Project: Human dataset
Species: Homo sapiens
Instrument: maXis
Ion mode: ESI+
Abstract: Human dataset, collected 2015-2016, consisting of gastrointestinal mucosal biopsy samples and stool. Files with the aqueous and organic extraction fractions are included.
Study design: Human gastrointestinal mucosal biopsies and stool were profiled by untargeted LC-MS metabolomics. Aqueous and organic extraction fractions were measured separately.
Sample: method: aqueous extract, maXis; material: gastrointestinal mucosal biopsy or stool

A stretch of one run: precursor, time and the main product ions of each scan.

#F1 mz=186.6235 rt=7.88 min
Peak	m/z (Th)	relative abundance
1	97.9653	10
2	100.9296	13
3	116.9693	22
4	118.0643	10
5	119.0709	26
6	127.9740	10
7	141.9524	11
8	142.0678	19
9	144.0777	10
10	149.0723	38
11	156.0788	79
12	165.0703	10
13	171.0951	19
14	179.1098	100

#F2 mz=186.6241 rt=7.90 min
Peak	m/z (Th)	relative abundance
1	97.9666	44
2	98.9608	30
3	100.9299	40
4	116.9698	24
5	118.9420	20
6	118.9652	27
7	119.0714	45
8	128.9609	21
9	148.0614	29
10	149.0701	50
11	156.0780	61
12	163.0860	45
13	171.0942	100
14	179.1108	75

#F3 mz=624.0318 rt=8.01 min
Peak	m/z (Th)	relative abundance
1	393.9696	4
2	413.9743	3
3	455.9856	3
4	475.9916	4
5	477.9872	6
6	540.0049	14
7	541.0070	2
8	558.0148	5
9	622.0287	100
10	624.0319	3

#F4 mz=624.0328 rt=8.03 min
Peak	m/z (Th)	relative abundance
1	289.9419	2
2	331.9520	2
3	393.9680	4
4	413.9743	3
5	415.9712	2
6	455.9852	3
7	475.9918	3
8	477.9882	7
9	540.0043	15
10	541.0071	2
11	558.0137	5
12	622.0285	100
13	624.0349	3

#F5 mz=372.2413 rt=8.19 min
Peak	m/z (Th)	relative abundance
1	138.9628	10
2	152.9946	13
3	163.0132	11
4	209.8717	11
5	218.8763	12
6	244.7899	9
7	270.0548	11
8	280.8092	10
9	287.9594	10
10	319.1117	12
11	327.9610	10
12	345.8489	9
13	356.2089	20
14	372.2421	100

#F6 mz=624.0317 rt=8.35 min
Peak	m/z (Th)	relative abundance
1	331.9513	2
2	393.9681	5
3	413.9744	3
4	415.9695	3
5	455.9855	3
6	475.9925	4
7	477.9878	6
8	540.0049	13
9	558.0151	5
10	622.0284	100
11	624.0314	3

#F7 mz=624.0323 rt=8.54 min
Peak	m/z (Th)	relative abundance
1	331.9521	2
2	393.9695	4
3	413.9748	3
4	455.9856	2
5	475.9911	4
6	477.9881	6
7	540.0049	14
8	541.0075	2
9	558.0156	5
10	622.0289	100
11	624.0339	2

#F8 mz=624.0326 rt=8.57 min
Peak	m/z (Th)	relative abundance
1	351.9579	2
2	393.9695	4
3	415.9700	2
4	455.9857	3
5	475.9919	3
6	477.9872	6
7	540.0044	14
8	558.0164	4
9	622.0286	100
10	624.0328	2

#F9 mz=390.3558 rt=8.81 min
Peak	m/z (Th)	relative abundance
1	130.0844	17
2	131.0938	10
3	133.9748	19
4	148.1383	10
5	173.0407	10
6	177.9810	13
7	179.0487	10
8	181.0840	10
9	204.1597	23
10	226.0600	11
11	316.2861	22
12	325.1411	11
13	373.9537	15
14	390.3566	100

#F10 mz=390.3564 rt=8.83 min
Peak	m/z (Th)	relative abundance
1	113.9695	7
2	115.9517	8
3	214.8745	7
4	215.9919	8
5	229.1640	8
6	256.2702	9
7	260.8924	8
8	272.2532	9
9	310.2048	8
10	311.8806	11
11	313.6736	7
12	316.2810	22
13	373.9614	8
14	390.3535	100

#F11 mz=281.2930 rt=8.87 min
Peak	m/z (Th)	relative abundance
1	97.0726	6
2	100.0735	6
3	149.0208	18
4	153.9919	7
5	156.8888	12
6	175.9040	7
7	183.9359	9
8	192.9066	12
9	196.1899	7
10	208.8763	8
11	211.8633	7
12	224.9107	6
13	240.2730	7
14	281.2932	100

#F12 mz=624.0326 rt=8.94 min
Peak	m/z (Th)	relative abundance
1	331.9518	3
2	393.9702	4
3	415.9691	2
4	455.9858	3
5	475.9921	4
6	477.9872	5
7	540.0052	14
8	558.0139	5
9	622.0286	100
10	624.0325	3
